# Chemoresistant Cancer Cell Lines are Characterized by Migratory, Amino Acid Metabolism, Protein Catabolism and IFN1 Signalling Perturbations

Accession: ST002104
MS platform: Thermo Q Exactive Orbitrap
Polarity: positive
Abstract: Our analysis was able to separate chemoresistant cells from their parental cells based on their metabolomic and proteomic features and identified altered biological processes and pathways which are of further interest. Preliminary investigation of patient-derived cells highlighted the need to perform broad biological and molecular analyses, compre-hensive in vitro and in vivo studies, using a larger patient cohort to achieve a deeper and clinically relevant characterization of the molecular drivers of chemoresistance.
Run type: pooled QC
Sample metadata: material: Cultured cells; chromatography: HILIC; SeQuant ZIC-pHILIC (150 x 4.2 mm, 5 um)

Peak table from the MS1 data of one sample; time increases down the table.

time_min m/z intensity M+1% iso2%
11.24 950.5951 1.4e6 - -
11.24 199.1012 9.0e5 - -
11.25 170.1176 2.8e6 - -
11.25 417.7749 2.0e6 - -
11.25 371.1477 1.7e6 - -
11.25 193.1419 1.6e6 - -
11.25 215.0942 9.8e5 - -
11.25 196.0970 9.8e5 - -
11.25 414.7810 9.6e5 - -
11.25 229.1012 7.9e5 - -
11.27 341.7637 1.9e6 - -
11.27 147.9776 1.2e6 - -
11.27 144.9361 8.1e5 - -
11.28 243.0530 2.5e6 - -
11.28 143.0730 1.2e6 - -
11.28 288.2532 1.2e6 - -
11.28 257.1503 9.4e5 - -
11.30 144.0809 4.3e6 11 21
11.30 194.8858 4.0e6 - -
11.30 112.0870 2.7e6 - -
11.30 205.0818 2.6e6 - -
11.30 132.0810 2.3e6 - -
11.30 186.1127 2.3e6 - -
11.30 170.0601 1.9e6 - -
11.30 117.0572 1.7e6 - -
11.30 227.1139 1.6e6 - -
11.30 187.1079 1.5e6 - -
11.30 276.1958 1.0e6 - -
11.30 127.0728 9.9e5 - -
11.30 121.9580 8.7e5 - -
11.30 285.8169 8.6e5 - -
11.30 88.0757 7.7e5 - -
11.31 118.0653 4.4e6 - -
11.31 159.0917 3.4e6 - -
11.31 205.1176 2.6e6 - -
11.31 217.1239 2.5e6 - -
11.31 191.0552 1.8e6 - -
11.31 431.1691 1.6e6 - -
11.31 951.1519 1.2e6 - -
11.31 205.0656 1.2e6 - -
11.31 160.0961 8.4e5 - -
11.31 429.2159 8.1e5 - -
11.31 142.0653 8.0e5 - -
11.33 115.0541 9.6e5 - -
11.33 146.9683 8.7e5 - -
11.34 422.2179 3.6e6 - -
11.34 130.0651 1.8e6 - -
11.34 168.0655 1.4e6 - -
11.34 184.0720 7.9e5 - -
11.36 144.9941 2.4e6 - -
11.36 212.1121 1.2e6 - -
11.37 145.0045 1.2e6 - -
11.37 145.0280 7.9e5 - -
11.39 250.0510 1.8e6 - -
11.39 327.8466 1.1e6 - -
11.39 173.1366 8.9e5 - -
11.40 950.8189 1.9e6 - -
11.40 310.0438 1.1e6 - -
11.40 144.0656 1.1e6 - -
11.40 186.1490 8.2e5 - -
11.42 203.1392 3.6e6 - -
11.42 175.0714 1.6e6 - -
11.42 378.1326 1.4e6 - -
11.42 951.2647 1.4e6 - -
11.42 158.1177 1.4e6 - -
11.42 199.0637 1.3e6 - -
11.42 400.2439 9.6e5 - -
11.42 212.1350 8.9e5 - -
11.42 210.8989 8.2e5 - -
11.43 426.1869 3.5e6 26 -
11.43 186.0762 3.5e6 - -
11.43 195.1347 2.9e6 - -
11.43 308.0458 2.2e6 - -
11.43 212.0785 1.7e6 - -
11.43 249.0610 1.3e6 - -
11.43 383.2173 8.3e5 - -
11.43 697.9930 7.7e5 107 -
11.45 353.1914 9.0e5 - -
11.46 123.0554 1.2e6 - -
11.46 146.9926 9.1e5 - -
11.48 144.9666 1.4e6 - -
11.48 366.0962 1.4e6 - -
11.48 145.0010 1.3e6 - -
11.48 212.1293 8.5e5 - -
11.49 224.1129 4.3e6 - -
11.49 194.0483 3.6e6 - -
11.49 328.8418 2.2e6 - -
11.49 950.9285 1.8e6 - -
11.49 235.0808 1.7e6 - -
11.49 416.1596 1.5e6 - -
11.49 455.1667 1.1e6 - -
11.49 331.2541 8.6e5 - -
11.51 246.0947 2.4e6 - -
11.51 134.0813 1.5e6 - -
11.51 855.8379 1.1e6 - -
11.51 144.9594 8.5e5 - -
11.51 238.9146 8.5e5 - -
11.51 236.0729 7.8e5 - -
11.52 855.9361 8.6e5 - -
11.52 145.0271 8.2e5 - -
11.57 387.2486 8.4e5 - -
11.62 136.0427 2.4e6 - -
11.63 127.0503 5.1e6 - -
11.63 119.0163 4.9e6 7 -
11.63 1069.5440 9.8e5 - -
11.63 173.0421 9.0e5 - -
11.66 244.0655 8.1e5 - -
11.66 212.1225 7.8e5 - -
11.68 270.1351 2.5e6 - -
11.68 276.1441 2.1e6 - -
11.68 162.1126 1.9e6 - -
11.68 244.0929 1.5e6 - -
11.68 253.1089 1.1e6 - -
11.68 249.0206 9.1e5 - -
11.68 212.0609 8.7e5 - -
11.68 247.1286 8.4e5 - -
11.71 187.1077 1.9e6 - -
11.71 237.0869 1.1e6 - -
11.72 275.0906 2.2e6 - -
11.72 145.0472 1.8e6 - -
11.72 359.1843 1.7e6 - -
11.72 144.9668 1.1e6 - -
11.74 169.0473 1.3e6 - -
11.74 212.1292 9.0e5 - -
11.75 164.0918 2.5e6 - -
11.77 170.0803 1.1e6 - -
11.77 950.5936 1.1e6 - -
11.77 86.0965 1.1e6 - -
11.77 305.2285 8.8e5 - -
11.78 129.0547 4.9e6 - -
11.80 144.9614 9.5e5 - -
11.80 377.0643 8.9e5 40 -
11.81 951.1518 1.6e6 - -
11.81 144.1020 1.2e6 - -
11.81 245.0767 1.0e6 - -
11.83 101.0598 1.1e6 - -
11.84 337.0870 1.7e6 - -
11.84 175.0715 1.0e6 - -
11.87 363.9714 8.8e5 - -
11.87 180.0689 8.5e5 - -
11.89 112.0871 2.2e6 - -
11.89 273.0404 2.1e6 - -
11.90 124.0871 2.8e6 - -
11.90 198.0892 2.1e6 - -
11.90 192.0745 1.2e6 - -
11.90 855.8375 1.2e6 - -
11.90 478.1466 1.2e6 - -
11.90 217.1181 9.6e5 - -
11.90 217.0684 9.1e5 - -
11.90 275.0388 8.9e5 - -
11.92 1069.6692 1.2e6 - -
11.92 950.5998 1.1e6 - -
11.93 143.0815 1.5e6 - -
11.93 1069.9193 9.1e5 - -
11.96 455.1671 8.5e5 - -
11.98 203.1391 2.8e6 - -
11.98 445.1649 1.1e6 - -
11.99 810.1313 7.8e5 - -
12.01 443.1370 1.2e6 - -
12.04 204.0301 2.6e6 - -
12.05 119.0836 4.3e6 - -
12.05 156.1019 2.6e6 - -
12.07 118.0507 3.6e6 - -
12.07 118.1110 1.3e6 - -
12.07 145.0277 7.6e5 - -
12.08 221.0347 3.5e6 - -
12.08 235.1651 2.3e6 - -
12.08 330.1769 1.1e6 - -
12.08 250.1399 1.1e6 - -
12.08 1069.5447 1.1e6 - -
12.08 348.0852 7.6e5 - -
12.10 468.1621 3.0e6 - -
12.10 570.4225 1.8e6 - -
12.10 223.0327 1.7e6 - -
12.10 415.1569 1.6e6 - -
12.10 318.0611 1.2e6 - -
12.10 416.1569 1.2e6 - -
12.10 530.2379 1.1e6 - -
12.10 262.0525 8.1e5 - -
12.11 296.0788 4.4e6 - -
12.11 133.0609 3.9e6 - -
12.11 344.2544 1.8e6 - -
12.11 414.1586 1.7e6 - -
12.11 191.0291 1.6e6 - -
12.11 339.1761 1.6e6 - -
12.11 529.1491 8.6e5 - -
12.11 413.2888 8.2e5 - -
12.11 212.0678 7.6e5 - -
12.13 298.0770 2.1e6 - -
12.13 241.1544 2.1e6 - -
12.13 235.0925 1.5e6 - -
12.13 500.2969 9.6e5 - -
12.13 103.0504 9.1e5 - -
12.14 159.1129 4.0e6 - -
12.14 413.1583 3.2e6 - -
12.14 207.0190 2.6e6 - -
12.14 115.0503 1.4e6 - -
12.14 123.0969 7.7e5 - -
12.16 118.0512 4.0e6 - -
12.16 273.0493 2.9e6 - -
